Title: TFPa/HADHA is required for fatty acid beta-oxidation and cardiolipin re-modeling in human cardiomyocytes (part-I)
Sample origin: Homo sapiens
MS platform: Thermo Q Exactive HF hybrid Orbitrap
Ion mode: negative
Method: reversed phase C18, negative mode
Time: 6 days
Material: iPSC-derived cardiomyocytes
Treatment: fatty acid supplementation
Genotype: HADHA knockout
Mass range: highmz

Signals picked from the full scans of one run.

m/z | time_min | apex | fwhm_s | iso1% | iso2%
1542.968 | 8.59 | 3.1e4 | 5 | - | -
1591.940 | 8.59 | 3.1e4 | 3 | - | -
1631.934 | 8.59 | 2.5e4 | 4 | - | -
1740.943 | 8.59 | 2.0e4 | 2 | - | -
1765.942 | 8.59 | 1.9e4 | 1 | - | -
1684.972 | 8.60 | 2.8e4 | 3 | - | -
1640.925 | 8.60 | 6.1e4 | 8 | - | -
1618.933 | 8.60 | 2.2e4 | 6 | - | -
1323.922 | 8.60 | 2.1e4 | 2 | - | -
1602.968 | 8.61 | 7.1e4 | 5 | - | -
1665.965 | 8.61 | 3.6e4 | 10 | - | -
1719.936 | 8.61 | 2.5e4 | 2 | 101 | -
1743.983 | 8.61 | 2.1e4 | 3 | - | -
1600.923 | 8.61 | 1.9e4 | 2 | - | -
1699.887 | 8.61 | 1.9e4 | 3 | - | -
1482.960 | 8.61 | 1.7e4 | 3 | - | -
1457.987 | 8.61 | 1.0e5 | 5 | 93 | -
1371.930 | 8.61 | 3.5e4 | 8 | 92 | -
1268.852 | 8.61 | 2.2e4 | 4 | 82 | -
1528.944 | 8.61 | 1.7e4 | 2 | - | -
1544.943 | 8.62 | 2.5e4 | 6 | - | -
1701.891 | 8.62 | 2.4e4 | 1 | - | -
1685.958 | 8.62 | 2.2e4 | 4 | - | -
1745.961 | 8.62 | 2.0e4 | 1 | - | -
1517.917 | 8.63 | 1.8e4 | 3 | - | -
1561.374 | 8.64 | 8.1e4 | 3 | 103 | 84
1548.976 | 8.64 | 2.9e4 | 6 | - | -
1681.962 | 8.64 | 1.9e4 | 3 | - | -
1370.919 | 8.64 | 3.9e4 | 7 | - | -
1533.356 | 8.64 | 3.5e4 | 3 | 138 | -
1543.383 | 8.64 | 3.2e4 | 3 | 146 | -
1518.924 | 8.64 | 2.0e4 | 3 | - | -
1560.375 | 8.65 | 4.9e4 | 3 | - | -
1407.973 | 8.65 | 1.9e4 | 5 | - | -
1347.934 | 8.67 | 1.3e5 | 7 | - | -
1487.991 | 8.67 | 5.7e4 | 7 | - | -
1349.939 | 8.67 | 5.5e4 | 7 | - | -
1369.915 | 8.67 | 4.9e4 | 7 | - | -
1688.009 | 8.67 | 2.9e4 | 2 | - | -
1348.936 | 8.68 | 1.1e5 | 7 | - | -
1467.009 | 8.68 | 5.2e4 | 6 | 32 | -
1546.980 | 8.68 | 3.6e4 | 5 | - | -
1592.988 | 8.69 | 3.3e4 | 5 | - | -
1627.984 | 8.69 | 2.4e4 | 5 | 100 | 94
1673.988 | 8.69 | 2.2e4 | 4 | - | -
1434.989 | 8.69 | 2.5e4 | 5 | - | -
1604.936 | 8.70 | 2.3e4 | 3 | - | -
1689.999 | 8.70 | 1.7e4 | 3 | - | -
1587.989 | 8.70 | 2.8e4 | 6 | - | -
1547.983 | 8.71 | 3.8e4 | 5 | - | -
1488.993 | 8.71 | 2.2e4 | 7 | - | -
1593.989 | 8.71 | 1.7e4 | 4 | - | -
1485.979 | 8.71 | 9.9e4 | 6 | 102 | -
1606.003 | 8.71 | 9.5e4 | 5 | 99 | 68
1608.978 | 8.71 | 7.6e4 | 5 | 84 | 43
1479.904 | 8.71 | 4.6e4 | 5 | 94 | -
1599.985 | 8.71 | 4.5e4 | 5 | - | -
1545.975 | 8.71 | 4.3e4 | 7 | - | -
1591.985 | 8.71 | 3.3e4 | 5 | - | -
1443.929 | 8.71 | 3.1e4 | 6 | - | -
1297.889 | 8.71 | 3.1e4 | 4 | 45 | -
1687.993 | 8.71 | 3.0e4 | 3 | 102 | -
1674.990 | 8.71 | 2.6e4 | 4 | - | -
1666.943 | 8.71 | 2.4e4 | 7 | 120 | 90
1669.937 | 8.71 | 2.3e4 | 5 | - | -
1682.990 | 8.71 | 2.2e4 | 4 | - | -
1617.912 | 8.71 | 1.9e4 | 2 | - | -
1502.236 | 8.71 | 1.9e4 | 4 | 91 | -
1482.904 | 8.71 | 2.9e4 | 3 | - | -
1564.880 | 8.71 | 2.6e4 | 3 | - | -
1270.868 | 8.71 | 2.4e4 | 7 | - | -
1690.975 | 8.71 | 1.8e4 | 4 | - | -
1681.989 | 8.72 | 2.4e4 | 5 | - | -
1552.022 | 8.72 | 1.8e4 | 2 | - | -
1550.005 | 8.73 | 5.2e4 | 2 | - | -
1271.873 | 8.73 | 1.9e4 | 4 | - | -
1644.938 | 8.73 | 1.7e4 | 4 | - | -
1481.905 | 8.74 | 3.6e4 | 6 | - | -
1551.927 | 8.74 | 3.0e4 | 2 | - | -
1563.877 | 8.74 | 2.8e4 | 2 | - | -
1672.908 | 8.74 | 1.8e4 | 3 | - | -
1628.933 | 8.75 | 2.3e4 | 2 | - | -
1737.963 | 8.75 | 2.1e4 | 2 | - | -
1469.941 | 8.75 | 9.0e4 | 5 | - | -
1598.953 | 8.75 | 4.7e4 | 4 | - | -
1296.885 | 8.75 | 4.2e4 | 6 | - | -
1693.959 | 8.75 | 2.4e4 | 1 | - | -
1515.951 | 8.75 | 9.8e4 | 10 | 86 | -
1403.974 | 8.75 | 7.1e4 | 7 | 28 | -
1612.971 | 8.75 | 6.4e4 | 4 | - | -
1444.937 | 8.75 | 3.8e4 | 7 | - | -
1671.914 | 8.75 | 3.7e4 | 2 | - | -
1691.936 | 8.75 | 2.2e4 | 2 | - | -
1565.875 | 8.75 | 2.2e4 | 2 | - | -
1409.976 | 8.75 | 2.0e4 | 2 | 93 | -
1545.960 | 8.75 | 3.7e4 | 3 | - | -
1695.947 | 8.75 | 3.1e4 | 6 | - | -
1687.958 | 8.75 | 2.7e4 | 2 | - | -
1310.862 | 8.76 | 4.4e4 | 3 | 73 | -
1679.956 | 8.76 | 3.8e4 | 4 | - | -
1470.952 | 8.76 | 1.3e5 | 7 | - | -
1530.040 | 8.76 | 1.1e5 | 4 | - | -
1615.944 | 8.76 | 9.4e4 | 5 | - | -
1613.936 | 8.76 | 9.4e4 | 8 | - | -
1285.847 | 8.76 | 8.3e4 | 3 | - | -
1611.977 | 8.76 | 7.3e4 | 3 | - | -
1510.949 | 8.76 | 7.3e4 | 6 | 99 | 64
1640.959 | 8.76 | 5.5e4 | 2 | - | -
1587.928 | 8.76 | 5.0e4 | 1 | 63 | -
1634.959 | 8.76 | 5.0e4 | 2 | - | -
1606.971 | 8.76 | 4.5e4 | 1 | - | -
1608.936 | 8.76 | 4.2e4 | 5 | - | -
1431.990 | 8.76 | 3.4e4 | 3 | - | -
1627.950 | 8.76 | 3.1e4 | 3 | - | -
1575.910 | 8.77 | 5.0e4 | 4 | - | -
1491.026 | 8.77 | 4.9e4 | 2 | - | -
1659.954 | 8.77 | 4.3e4 | 2 | - | -
1610.944 | 8.77 | 3.8e4 | 3 | - | -
1617.924 | 8.78 | 9.5e4 | 3 | 74 | -
1614.943 | 8.78 | 9.3e4 | 4 | - | -
1591.892 | 8.78 | 6.0e4 | 3 | 75 | -
1527.921 | 8.78 | 5.9e4 | 6 | - | -
1427.193 | 8.78 | 5.5e4 | 3 | - | -
1514.974 | 8.78 | 5.2e4 | 3 | - | -
1411.362 | 8.78 | 4.3e4 | 3 | 65 | -
1713.958 | 8.78 | 4.0e4 | 2 | - | -
1547.916 | 8.78 | 3.8e4 | 1 | 87 | -
1646.947 | 8.78 | 3.2e4 | 3 | - | -
1286.854 | 8.78 | 3.1e4 | 3 | - | -
1409.359 | 8.78 | 2.9e4 | 2 | - | -
1572.952 | 8.78 | 8.6e4 | 3 | - | -
1589.902 | 8.78 | 5.7e4 | 4 | - | -
1706.970 | 8.78 | 5.2e4 | 3 | - | -
1699.945 | 8.78 | 4.8e4 | 2 | - | -
1653.946 | 8.78 | 4.7e4 | 7 | 113 | -
1636.941 | 8.78 | 4.6e4 | 4 | - | -
1564.952 | 8.78 | 4.2e4 | 1 | - | -
1224.914 | 8.78 | 2.8e4 | 3 | - | -
1595.926 | 8.78 | 1.7e4 | 2 | - | -
1567.940 | 8.79 | 5.6e4 | 3 | - | -
1526.911 | 8.79 | 5.2e4 | 3 | - | -
1459.983 | 8.79 | 5.1e4 | 1 | - | -
1426.778 | 8.79 | 5.0e4 | 3 | - | -
1452.333 | 8.79 | 4.7e4 | 3 | - | -
1593.923 | 8.79 | 4.6e4 | 4 | - | -
1410.365 | 8.79 | 4.6e4 | 3 | - | -
1492.950 | 8.79 | 4.2e4 | 3 | - | -
1719.981 | 8.79 | 3.9e4 | 5 | - | -
1607.948 | 8.79 | 3.8e4 | 4 | - | -
1645.942 | 8.79 | 3.6e4 | 3 | - | -
1284.847 | 8.79 | 1.1e5 | 4 | - | -
1641.954 | 8.79 | 5.3e4 | 2 | - | -
1454.218 | 8.79 | 1.3e5 | 5 | - | -
1552.939 | 8.79 | 1.0e5 | 4 | - | -
1452.272 | 8.79 | 9.8e4 | 6 | 233 | -
1431.002 | 8.79 | 9.2e4 | 4 | - | -
1571.951 | 8.79 | 9.1e4 | 5 | - | -
1633.967 | 8.79 | 8.8e4 | 7 | - | -
1601.005 | 8.79 | 7.8e4 | 4 | - | -
1625.974 | 8.79 | 7.7e4 | 5 | - | -
1574.904 | 8.79 | 7.5e4 | 2 | - | -
1569.943 | 8.79 | 6.4e4 | 2 | 64 | -
1705.972 | 8.79 | 5.1e4 | 6 | - | -
1458.468 | 8.79 | 4.8e4 | 3 | 50 | -
1451.661 | 8.79 | 4.7e4 | 1 | - | -
1490.029 | 8.79 | 4.2e4 | 2 | - | -
1491.023 | 8.80 | 8.0e4 | 2 | - | -
1617.946 | 8.80 | 7.7e4 | 2 | - | -
1525.916 | 8.80 | 5.6e4 | 3 | - | -
1619.942 | 8.80 | 4.8e4 | 3 | - | -
1223.910 | 8.80 | 4.5e4 | 4 | - | -
1451.719 | 8.80 | 9.1e4 | 6 | - | -
1656.960 | 8.80 | 3.7e4 | 2 | - | -
1553.927 | 8.81 | 1.1e5 | 3 | - | -
1600.002 | 8.81 | 6.1e4 | 7 | - | -
1590.909 | 8.81 | 5.5e4 | 2 | - | -
1474.470 | 8.81 | 3.5e4 | 3 | - | -
1491.946 | 8.82 | 1.1e5 | 6 | - | -
1454.176 | 8.82 | 7.6e4 | 4 | - | -
1552.921 | 8.82 | 9.6e4 | 3 | - | -
1436.972 | 8.82 | 4.9e4 | 2 | - | -
1700.952 | 8.82 | 3.7e4 | 2 | - | -
1484.481 | 8.83 | 5.9e4 | 5 | 73 | -
1592.903 | 8.83 | 3.6e4 | 2 | - | -
1544.976 | 8.83 | 4.3e4 | 6 | - | -
1296.887 | 8.83 | 4.9e4 | 3 | - | -
1484.002 | 8.83 | 4.8e4 | 10 | - | -
1511.959 | 8.83 | 3.3e4 | 3 | - | -
1397.942 | 8.83 | 3.0e4 | 2 | - | -
1224.914 | 8.83 | 2.3e4 | 1 | - | -
1609.948 | 8.84 | 4.4e4 | 1 | - | -
1408.947 | 8.84 | 1.7e4 | 2 | - | -
1222.909 | 8.84 | 4.0e4 | 3 | - | -
1617.923 | 8.84 | 7.8e4 | 6 | - | -
1552.944 | 8.84 | 5.7e4 | 4 | - | -
1493.955 | 8.84 | 3.2e4 | 2 | - | -
1453.170 | 8.85 | 9.3e4 | 2 | - | -
1616.914 | 8.85 | 8.4e4 | 4 | - | -
1479.192 | 8.85 | 5.6e4 | 4 | - | -
1699.942 | 8.85 | 4.7e4 | 3 | - | -
